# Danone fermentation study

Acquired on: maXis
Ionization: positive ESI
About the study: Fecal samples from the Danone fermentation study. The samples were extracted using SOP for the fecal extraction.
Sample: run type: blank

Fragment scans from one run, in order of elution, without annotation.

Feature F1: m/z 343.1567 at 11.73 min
peakList = [(105.035,17),(163.076,100),(164.082,11),(203.045,3)]

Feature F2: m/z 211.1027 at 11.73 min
peakList = [(77.041,8),(95.049,4),(105.034,22),(106.040,14),(108.956,5),(143.987,4),(147.944,6),(149.060,100),(150.068,5),(151.976,6),(165.096,5),(168.927,4),(168.972,6),(175.149,4),(182.992,5),(187.004,5),(195.102,8),(201.005,5),(208.942,4),(209.047,6)]

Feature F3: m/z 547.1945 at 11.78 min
peakList = [(105.038,11),(209.055,5),(233.088,6),(234.080,5),(247.932,7),(337.070,4),(337.106,100),(338.109,11),(339.110,4),(342.907,7),(360.027,6),(388.727,6),(409.804,8),(438.811,6),(442.736,5),(478.808,5),(481.389,4),(483.244,8),(492.472,5),(514.007,7),(525.495,6),(526.981,7)]

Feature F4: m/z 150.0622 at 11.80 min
peakList = [(96.051,15),(105.034,100),(106.037,9),(108.986,15),(113.056,13),(131.932,25),(140.949,20),(150.064,96)]

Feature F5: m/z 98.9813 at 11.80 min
peakList = [(87.005,9),(88.006,4),(96.012,5),(98.984,100)]

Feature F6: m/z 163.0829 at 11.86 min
peakList = [(105.033,100),(106.037,12),(118.939,19),(131.039,10),(145.066,14),(156.032,23)]

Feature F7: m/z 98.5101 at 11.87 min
peakList = [(87.004,52),(90.948,46),(96.009,65),(97.008,100)]

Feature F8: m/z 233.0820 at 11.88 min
peakList = [(95.089,5),(105.034,18),(159.969,5),(168.916,5),(170.917,7),(179.018,8),(179.987,4),(180.939,5),(186.935,7),(188.921,4),(190.981,4),(197.018,4),(198.012,4),(209.065,14),(210.965,5),(211.931,12),(215.025,7),(215.124,5),(215.964,10),(219.151,5),(233.079,100)]

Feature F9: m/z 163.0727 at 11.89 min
peakList = [(105.034,100),(106.035,9),(139.977,6),(163.076,89)]

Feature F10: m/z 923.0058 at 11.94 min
peakList = [(229.923,13),(245.936,8),(246.918,9),(247.932,23),(250.912,10),(268.925,8),(299.925,10),(319.927,8),(321.930,18),(433.956,8),(451.955,6),(453.949,14),(543.974,8),(545.957,8),(565.964,16),(657.961,7),(677.974,45),(678.977,6),(789.990,66),(790.997,13),(920.928,8),(923.011,100)]

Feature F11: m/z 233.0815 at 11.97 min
peakList = [(95.050,4),(105.032,4),(191.939,4),(197.016,12),(208.929,4),(209.068,13),(210.933,4),(211.934,3),(215.032,4),(225.930,3),(227.965,4),(229.904,4),(233.081,100)]

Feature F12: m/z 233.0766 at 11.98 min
peakList = [(105.034,14),(109.100,7),(160.984,4),(168.923,6),(197.012,13),(204.930,9),(209.058,7),(209.128,7),(209.944,5),(211.941,5),(215.026,10),(228.972,4),(229.078,6),(229.958,7),(233.079,100)]

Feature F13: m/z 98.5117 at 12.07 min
peakList = [(74.953,8),(87.003,53),(96.010,100)]

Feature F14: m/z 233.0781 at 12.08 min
peakList = [(105.031,11),(143.000,4),(151.066,5),(170.913,3),(188.982,3),(193.021,4),(193.927,4),(197.016,3),(201.928,5),(209.065,7),(210.939,5),(217.943,8),(224.933,4),(227.955,4),(233.081,100)]

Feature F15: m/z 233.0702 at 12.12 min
peakList = [(105.031,26),(148.976,23),(154.942,22),(161.089,30),(170.919,59),(176.026,20),(184.958,23),(190.930,31),(190.967,28),(191.962,21),(192.990,46),(193.921,24),(197.011,100),(199.043,21),(209.067,41),(209.944,20),(210.926,53),(211.941,31),(217.105,32),(218.067,30),(227.966,24),(230.852,21)]

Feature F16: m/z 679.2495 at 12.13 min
peakList = [(337.106,52),(338.110,9),(344.165,4),(365.135,100),(366.056,4),(366.137,15),(415.075,3),(463.212,5),(472.089,3),(528.279,4),(528.479,3),(606.808,3),(608.371,3),(649.961,4),(656.099,3),(660.918,3)]

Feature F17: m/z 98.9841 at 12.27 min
peakList = [(80.975,5),(87.004,32),(96.010,16),(98.985,100)]

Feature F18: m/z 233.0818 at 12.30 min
peakList = [(84.961,5),(105.036,21),(151.077,6),(160.994,5),(163.075,9),(167.940,8),(180.911,4),(197.018,6),(200.062,6),(206.942,5),(209.065,7),(209.957,5),(210.939,4),(211.919,5),(215.021,6),(218.016,5),(233.078,100)]

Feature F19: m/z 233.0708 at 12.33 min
peakList = [(83.087,36),(105.032,68),(106.035,30),(160.063,35),(171.032,28),(179.001,66),(192.983,20),(208.937,31),(208.959,40),(209.059,55),(209.936,21),(210.072,24),(215.021,100),(218.068,29)]

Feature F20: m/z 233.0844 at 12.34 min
peakList = [(74.933,18),(105.034,100),(129.945,30),(146.977,26),(158.935,18),(159.029,28),(159.949,31),(179.007,44),(190.966,19),(197.015,62),(209.063,32),(212.989,22),(218.070,58),(219.918,23),(224.099,41),(225.065,43),(227.963,24),(229.975,27)]

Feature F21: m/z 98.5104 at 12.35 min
peakList = [(87.005,100),(90.943,7),(95.014,12),(96.009,53)]

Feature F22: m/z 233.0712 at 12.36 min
peakList = [(105.034,100),(106.098,19),(109.099,23),(116.978,39),(130.985,42),(163.075,24),(179.001,48),(180.911,36),(190.121,34),(197.013,93),(208.926,27),(209.062,78),(209.946,22),(210.953,22),(210.971,19),(213.884,26),(215.025,57),(218.069,35),(221.070,27)]

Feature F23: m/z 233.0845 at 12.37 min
peakList = [(105.032,29),(105.044,32),(137.132,21),(148.043,45),(167.969,20),(170.909,26),(188.927,24),(193.896,31),(197.011,33),(198.954,36),(201.927,22),(209.071,71),(211.942,100),(215.018,43),(217.037,26),(227.962,18)]

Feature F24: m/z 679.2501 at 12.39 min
peakList = [(105.036,7),(337.053,7),(337.103,59),(338.107,25),(340.115,4),(356.430,4),(365.136,100),(366.137,13),(368.853,7),(412.760,5),(420.782,4),(422.734,4),(474.304,3),(487.081,6),(503.337,4),(511.720,4),(546.649,4),(551.297,5),(564.752,3),(566.718,3),(578.854,3),(644.538,4)]

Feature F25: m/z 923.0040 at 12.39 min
peakList = [(185.955,5),(229.920,7),(245.933,9),(247.933,17),(321.932,23),(341.926,6),(342.912,6),(431.944,7),(433.939,9),(451.957,6),(453.953,9),(454.929,6),(545.961,10),(565.966,25),(655.967,7),(675.995,8),(677.979,36),(789.899,7),(789.988,59),(790.985,17),(808.026,6),(923.013,100)]

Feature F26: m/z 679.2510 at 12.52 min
peakList = [(112.050,4),(191.012,3),(238.998,3),(329.856,3),(337.037,4),(337.106,24),(338.069,4),(338.117,4),(345.401,3),(350.781,3),(365.136,100),(366.139,27),(460.209,4),(461.696,3),(467.014,3),(492.489,4),(517.015,5),(519.754,4),(540.937,5),(559.450,3),(580.988,6),(673.151,6)]

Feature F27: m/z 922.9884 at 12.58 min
peakList = [(229.919,12),(245.942,7),(247.938,16),(250.914,13),(256.971,8),(259.934,8),(319.935,9),(321.926,23),(341.936,10),(433.949,11),(453.948,22),(454.940,15),(563.970,14),(565.964,32),(566.968,13),(649.979,9),(657.978,11),(677.980,60),(678.977,16),(789.985,100),(790.999,13),(807.996,7)]

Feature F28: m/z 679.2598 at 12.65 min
peakList = [(149.061,4),(151.064,4),(190.151,4),(228.033,5),(337.105,67),(338.105,22),(364.136,3),(365.085,7),(365.136,100),(366.140,35),(367.145,9),(406.190,4),(515.712,3),(557.981,4),(588.704,3)]

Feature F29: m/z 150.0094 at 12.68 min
peakList = [(77.042,14),(80.994,23),(84.961,11),(105.033,100),(123.024,11),(126.969,11),(138.058,17),(143.988,10),(146.028,11)]

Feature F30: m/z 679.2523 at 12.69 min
peakList = [(149.068,4),(209.063,4),(337.106,26),(338.105,12),(339.116,4),(365.136,100),(366.139,10),(367.146,5),(509.987,3),(521.870,3),(581.117,3),(595.222,3),(609.216,5)]
